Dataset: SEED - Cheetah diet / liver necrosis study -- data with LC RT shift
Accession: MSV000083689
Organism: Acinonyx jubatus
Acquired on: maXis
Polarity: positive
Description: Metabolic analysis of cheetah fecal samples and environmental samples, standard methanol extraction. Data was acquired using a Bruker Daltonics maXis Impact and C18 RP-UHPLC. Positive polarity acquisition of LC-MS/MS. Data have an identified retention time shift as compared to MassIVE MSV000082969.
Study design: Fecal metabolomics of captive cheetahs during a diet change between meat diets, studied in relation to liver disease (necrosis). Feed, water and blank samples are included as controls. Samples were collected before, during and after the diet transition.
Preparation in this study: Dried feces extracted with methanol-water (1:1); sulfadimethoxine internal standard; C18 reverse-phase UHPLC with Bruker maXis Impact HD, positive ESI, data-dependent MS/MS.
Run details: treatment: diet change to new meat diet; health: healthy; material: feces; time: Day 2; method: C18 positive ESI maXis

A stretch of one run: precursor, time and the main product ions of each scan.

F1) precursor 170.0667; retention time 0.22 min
Peak m/z	abundance
66.0196	4
68.9827	100
69.9846	17
70.9808	12
82.0138	12
84.9604	51
85.9628	5
86.9932	80
87.9938	15
88.9527	12
88.9907	15
96.9891	20
98.9860	5
99.0306	9
100.0256	9
105.0042	39
106.0049	6
107.0012	6
110.0097	32
117.0408	7
123.0148	10
128.0209	19
129.0231	6
130.0167	5
134.0609	32
145.0376	6
146.0304	9
152.0702	12

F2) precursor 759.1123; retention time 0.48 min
Peak m/z	abundance
121.0653	20
122.0690	5
138.0906	16
622.0301	100
623.0326	14

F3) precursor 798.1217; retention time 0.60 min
Peak m/z	abundance
132.0820	3
159.0925	4
160.0767	100
161.0798	13
177.1028	88
178.1068	11
622.0414	5

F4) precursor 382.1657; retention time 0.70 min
Peak m/z	abundance
84.9597	6
138.0229	6
156.0336	12
174.0438	8
184.0287	100
185.0316	8
202.0392	95
203.0435	8
220.0502	28
283.0972	18
301.1038	4

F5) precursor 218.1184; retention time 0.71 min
Peak m/z	abundance
70.0670	3
82.0654	4
84.9598	3
86.0970	3
97.9690	3
100.0756	13
101.0809	3
118.9432	3
119.0502	22
122.0581	100
128.0538	23
130.0670	8
132.0458	7
137.0602	74
138.0234	20
139.0561	3
140.0675	4
145.0777	5
146.0654	35
147.0644	3
156.0091	5
156.0346	30
158.0600	6
172.0054	10
174.0448	20
178.0892	4
185.9882	4
192.0543	9

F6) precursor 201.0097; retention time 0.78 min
Peak m/z	abundance
72.9393	5
82.0676	6
88.0398	6
97.9693	12
100.0765	100
100.9330	6
101.0802	9
102.9509	5
113.9643	8
118.9205	6
128.9390	6
131.9726	5
132.9770	4
137.9639	5
141.9576	14
156.0129	5
172.0063	8

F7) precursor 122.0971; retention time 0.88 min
Peak m/z	abundance
77.0397	36
78.0429	4
79.0553	43
80.0577	3
81.0322	3
95.0501	9
102.0483	4
103.0548	79
104.0612	6
105.0465	11
105.0701	100
106.0735	11

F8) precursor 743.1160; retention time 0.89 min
Peak m/z	abundance
105.0700	16
122.0970	16
540.0099	3
622.0291	100
623.0298	14
644.0142	7

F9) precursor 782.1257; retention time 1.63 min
Peak m/z	abundance
143.0726	2
144.0810	100
145.0840	10
161.1079	25
622.0305	25
623.0352	4
677.9540	2

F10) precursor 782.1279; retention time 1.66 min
Peak m/z	abundance
144.0812	100
145.0850	12
161.1078	21
162.1095	2
622.0297	26
623.0337	4

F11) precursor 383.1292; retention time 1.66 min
Peak m/z	abundance
159.0928	9
221.0137	41
223.0287	100
224.0354	12
225.0276	42
239.0242	21
241.0371	14
243.0379	6
313.2030	2
331.2144	2

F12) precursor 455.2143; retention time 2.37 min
Peak m/z	abundance
116.0715	20
195.0770	85
213.0859	5
223.0261	4
223.0717	100
224.0703	9
294.1454	6
315.9042	4
322.1418	11

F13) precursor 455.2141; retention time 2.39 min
Peak m/z	abundance
116.0697	8
122.0595	6
166.0509	4
195.0773	60
196.0808	6
223.0730	100
224.0746	13
294.1483	10
323.1439	5

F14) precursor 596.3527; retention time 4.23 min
Peak m/z	abundance
180.1023	7
343.1660	47
344.1730	84
345.1775	100
346.1796	11
468.2497	21
469.2568	20
470.2672	76
471.2652	24
472.2612	6
489.1799	5
593.3363	35
594.3399	10
596.3568	26

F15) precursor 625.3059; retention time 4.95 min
Peak m/z	abundance
393.9744	3
415.9737	2
455.9876	2
475.9939	3
477.9898	5
540.0057	13
541.0083	2
558.0160	4
622.0286	100
623.0331	30

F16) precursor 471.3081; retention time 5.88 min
Peak m/z	abundance
80.9461	5
115.9614	5
179.1052	6
293.2033	5
387.2832	8
411.2236	8
413.2304	6
413.2680	12
427.2064	14
429.2300	15
430.2370	5
433.2314	8
445.2241	15
447.1975	5
447.2453	18
448.2453	11
465.2605	7
469.2950	100
471.3081	37

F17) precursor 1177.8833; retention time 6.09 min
Peak m/z	abundance
339.2692	7
355.2644	4
357.2796	100
358.2829	29
359.2858	4
373.2747	6
375.2898	16
376.2930	5
783.5759	3
784.5794	2
785.5910	10
786.5945	5

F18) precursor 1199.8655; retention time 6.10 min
Peak m/z	abundance
413.2671	100
414.2706	38
415.2816	46
416.2868	11
417.2891	2
433.2941	5
805.5482	3
807.5691	5
808.5740	2

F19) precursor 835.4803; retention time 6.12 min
Peak m/z	abundance
408.1568	4
424.1634	3
425.1717	5
426.1882	13
427.1759	4
428.1888	5
444.2003	10
445.2039	100
446.2086	35
447.2136	11
463.2132	30
464.2113	4
465.2177	12
816.4646	7
817.4523	10
833.4875	4
835.4755	31

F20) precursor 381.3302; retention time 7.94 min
Peak m/z	abundance
111.0383	22
112.0400	4
113.0160	5
127.0339	8
129.0477	33
131.0289	9
145.0427	21
146.0421	3
311.1879	6
363.3198	19
365.2997	7
381.3309	100

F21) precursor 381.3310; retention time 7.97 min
Peak m/z	abundance
95.0148	3
105.0679	4
111.0384	24
113.0176	9
127.0339	12
129.0495	30
130.0472	5
131.0260	3
145.0434	13
159.1168	6
187.1506	3
199.1466	3
271.2097	3
347.2858	9
363.3204	14
364.3224	5
365.2993	11
366.3049	3
381.3301	100

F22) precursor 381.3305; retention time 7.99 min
Peak m/z	abundance
72.9365	5
111.0390	18
113.0174	5
127.0312	9
129.0477	46
130.0499	6
131.0276	8
137.0984	6
145.0432	20
363.3184	19
365.2982	12
366.3053	5
381.3316	100

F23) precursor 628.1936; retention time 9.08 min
Peak m/z	abundance
149.0444	6
167.0563	4
181.0843	4
223.0639	48
224.0615	6
225.0438	23
266.9977	16
268.0001	7
281.0511	23
285.0121	35
286.0110	8
287.0071	5
299.0639	28
300.0624	10
341.0193	7
342.0194	6
355.0706	100
356.0734	47
357.0677	22
359.0314	13
360.0253	6
361.0257	5
371.1000	15
372.1009	6
373.0974	5
429.0827	7
430.0831	5
625.3830	6

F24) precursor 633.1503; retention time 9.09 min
Peak m/z	abundance
149.0439	2
157.0854	1
158.9624	2
181.0843	2
195.0986	2
223.0633	5
224.0659	3
225.0632	3
241.0789	1
242.8495	2
253.1058	1
267.9954	1
268.9935	2
269.9978	1
283.0499	3
285.0110	2
287.0064	1
299.0693	2
300.0576	2
301.0612	2
341.0124	2
355.0760	3
356.0718	2
357.0712	5
358.0686	3
373.0948	2
633.1508	100

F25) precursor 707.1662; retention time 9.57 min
Peak m/z	abundance
104.9931	1
123.0433	1
209.0804	1
223.0651	1
225.0555	1
226.9577	1
242.8481	1
282.0519	1
285.0060	1
287.0080	1
299.0627	1
300.0632	1
301.0591	1
344.0143	1
355.0723	2
356.0736	2
357.0682	3
358.0751	1
359.0300	1
360.0293	1
361.0251	1
372.1114	1
705.4553	1
707.1687	100

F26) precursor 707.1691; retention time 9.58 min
Peak m/z	abundance
123.0427	1
149.0477	1
223.0638	1
224.0650	1
225.0445	1
226.0690	1
233.0270	1
237.1176	1
240.1008	1
268.9904	1
281.0501	1
285.0074	1
287.0067	1
295.1145	1
299.0616	1
301.0610	1
343.0158	1
355.0701	3
356.0681	2
357.0703	3
359.0294	2
361.0252	1
373.0961	1
431.0824	1
569.3672	1
707.1682	100

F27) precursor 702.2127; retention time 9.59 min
Peak m/z	abundance
207.0334	11
223.0645	56
224.0638	9
225.0441	15
256.8185	8
266.9961	17
281.0491	15
282.0578	6
283.0618	6
285.0096	40
286.0070	12
297.0728	8
299.0642	31
300.0648	8
301.0616	11
341.0152	31
342.0196	7
355.0710	100
356.0725	41
357.0724	15
359.0269	36
360.0337	14
361.0289	14
371.1042	19
429.0851	20
431.0829	7
445.1189	13
446.1302	8

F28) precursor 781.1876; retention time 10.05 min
Peak m/z	abundance
149.0444	1
209.0756	1
223.0641	3
225.0565	2
267.0054	1
281.0527	3
282.0541	1
283.0497	2
285.0127	2
287.0072	1
299.0624	3
300.0620	2
301.0586	3
302.0535	1
342.0169	1
355.0705	6
356.0702	4
357.0670	6
358.0701	3
359.0300	3
361.0264	2
362.0262	1
371.1006	2
372.0986	2
373.0988	2
374.0916	2
431.0885	2
781.1879	100

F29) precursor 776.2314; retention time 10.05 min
Peak m/z	abundance
73.0475	5
147.0652	8
149.0473	9
223.0642	29
225.0484	7
267.0037	6
281.0513	15
282.0507	6
285.0155	17
297.0869	11
299.0636	36
300.0623	13
341.0189	15
355.0704	100
356.0716	34
357.0663	20
358.0732	5
359.0291	27
360.0296	9
361.0280	5
371.1017	37
372.1095	8
373.0989	9
374.0943	6
415.0376	5
429.0880	19
430.0875	12
445.1205	11

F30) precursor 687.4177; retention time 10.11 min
Peak m/z	abundance
123.0424	9
137.0584	5
209.0780	7
211.0983	7
212.0977	4
223.0970	4
237.1132	4
267.1214	5
271.1108	4
341.1589	5
395.1646	5
685.4345	74
685.5445	7
687.4182	100

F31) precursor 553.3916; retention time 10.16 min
Peak m/z	abundance
121.0642	3
123.0432	3
163.0721	3
214.8886	2
237.1085	4
293.1369	2
298.3457	3
313.1820	8
314.1864	3
550.5530	3
550.6275	100
551.3605	4
551.6342	49
553.3875	9

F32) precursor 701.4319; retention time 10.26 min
Peak m/z	abundance
109.1034	4
123.0419	7
137.0570	4
179.1049	4
193.0789	3
195.1010	3
197.0779	7
237.1171	3
251.1227	6
271.1181	4
315.1917	4
323.1540	3
698.4800	6
698.9564	5
699.4232	10
699.4803	6
699.5490	7
699.6024	5
701.4329	100

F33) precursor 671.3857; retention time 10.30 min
Peak m/z	abundance
123.0419	8
163.0728	5
179.0696	5
186.9906	4
195.0999	5
197.0755	5
207.1032	5
209.0839	6
209.1148	4
265.1027	6
293.1306	5
323.1495	5
613.5414	4
615.5570	4
669.3354	11
669.4147	44
671.3843	100

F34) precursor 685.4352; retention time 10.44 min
Peak m/z	abundance
123.0427	8
165.0518	4
195.0999	8
205.0814	5
209.0819	5
237.1092	13
278.1497	5
295.1405	5
296.1146	4
339.1381	4
345.1284	5
627.5586	4
682.5679	4
683.3440	12
683.4531	10
683.5541	4
683.5988	6
685.4314	100

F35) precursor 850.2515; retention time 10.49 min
Peak m/z	abundance
73.0474	4
149.0450	4
167.0562	7
223.0647	23
225.0540	6
239.0965	4
281.0510	13
285.0106	16
297.0826	8
299.0641	23
300.0625	7
341.0169	12
342.0202	6
355.0711	100
356.0711	33
357.0691	25
359.0301	20
360.0317	11
361.0315	4
371.1017	30
372.1009	12
373.0980	10
415.0420	4
429.0885	25
430.0893	9
431.0883	8
445.1188	16
446.1237	4

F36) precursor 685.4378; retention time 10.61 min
Peak m/z	abundance
163.0772	6
181.0842	7
197.0758	6
209.0790	6
211.0934	5
237.1054	11
251.1248	5
253.1362	5
267.1198	9
295.1083	6
295.1504	6
309.1319	5
311.1447	6
311.1885	5
383.1722	11
385.1820	8
481.2532	5
683.3351	7
683.4250	19
683.5627	8
683.6423	5
685.4353	100

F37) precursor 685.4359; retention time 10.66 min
Peak m/z	abundance
123.0430	6
137.0564	6
139.0720	6
177.0907	8
181.0889	6
183.0606	6
193.0837	6
211.0925	6
221.1124	6
223.0961	7
235.1323	7
237.1163	15
267.1249	8
311.1446	6
381.1945	6
683.5534	6
683.6179	8
685.4343	100

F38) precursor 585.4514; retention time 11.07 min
Peak m/z	abundance
121.0624	6
123.0412	22
189.0573	5
221.1160	8
225.0744	6
231.0625	9
237.1112	11
267.1164	5
279.1224	6
285.1314	6
323.1416	6
385.1693	5
389.2607	5
529.3850	11
582.3748	23
583.2455	6
583.2920	10
583.3730	14
585.4480	100

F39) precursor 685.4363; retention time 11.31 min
Peak m/z	abundance
685.4359	100

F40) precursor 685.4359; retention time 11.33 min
Peak m/z	abundance
685.4354	100

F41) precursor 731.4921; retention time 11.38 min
Peak m/z	abundance
69.0455	7
216.9235	8
226.9576	6
237.1129	5
291.1561	4
307.1550	4
369.1835	4
686.4407	25
687.4423	100
688.4452	30
689.4472	9
729.3905	7

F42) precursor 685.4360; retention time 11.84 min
Peak m/z	abundance
123.0422	2
137.0602	2
158.9648	3
179.0681	2
193.0798	2
196.1043	2
216.9224	2
218.9204	2
226.9539	2
237.1132	4
251.1255	2
295.1555	2
415.2816	2
683.3594	2
683.4337	3
685.4356	100

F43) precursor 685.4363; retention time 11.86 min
Peak m/z	abundance
181.0870	3
197.0785	2
209.0822	3
223.0942	2
226.9514	3
237.1121	4
251.1270	2
288.1610	2
307.1513	2
339.1433	3
683.3444	3
683.4239	6
685.4341	100

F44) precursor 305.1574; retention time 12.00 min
Peak m/z	abundance
91.0560	7
151.0120	6
303.1415	17
305.1580	100

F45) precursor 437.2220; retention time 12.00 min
Peak m/z	abundance
80.9474	24
104.0035	21
121.0638	23
123.0409	44
162.9974	31
179.0640	21
184.8872	25
195.9715	21
216.9282	22
231.0960	21
233.0259	25
237.1083	46
251.1238	21
284.2917	24
293.1366	25
301.1021	20
371.1654	40
435.1852	41
435.2188	100
435.2863	35

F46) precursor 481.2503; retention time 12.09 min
Peak m/z	abundance
80.9496	51
90.9776	70
123.0404	57
158.9654	42
179.0712	24
181.0875	18
195.1018	20
205.0840	16
216.9249	65
216.9718	18
218.9229	18
220.9572	19
223.0943	32
226.9530	23
235.1348	19
237.1081	25
251.0890	19
251.1233	19
293.1357	20
421.2243	17
423.2063	19
435.2517	16
450.2454	36
479.2130	61
479.2479	100
479.4459	17

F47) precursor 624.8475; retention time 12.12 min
Peak m/z	abundance
90.9785	6
158.9643	14
216.9239	18
218.9215	6
226.9515	26
331.9536	2
352.9022	3
393.9696	3
475.9915	3
477.9865	4
540.0060	11
558.0156	4
588.3426	2
622.0303	100
623.0312	19

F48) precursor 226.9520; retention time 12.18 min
Peak m/z	abundance
90.9768	47
107.0598	25
116.9735	8
124.0870	86
128.1441	6
131.0608	8
147.0870	5
148.0874	100
148.9781	26
149.0836	45
158.9725	24
162.9922	12
172.0867	26
177.0097	16
179.0066	5
184.2076	27
185.2129	13
187.0019	10
189.1143	39
206.0173	6
213.1147	8
215.9964	7

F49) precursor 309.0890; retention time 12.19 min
Peak m/z	abundance
90.9762	12
121.9681	12
123.9645	8
138.9929	9
148.0883	10
186.9933	27
188.9917	18
189.1127	8
196.9905	15
200.8582	12
204.0214	16
210.0089	33
211.0044	12
212.0073	25
218.8697	17
227.0377	21
228.0194	40
229.0164	47
230.0179	19
230.1380	11
231.0147	21
238.0144	13
239.0108	12
245.0478	10
268.0618	100
268.2962	10
269.0655	13
270.0594	24
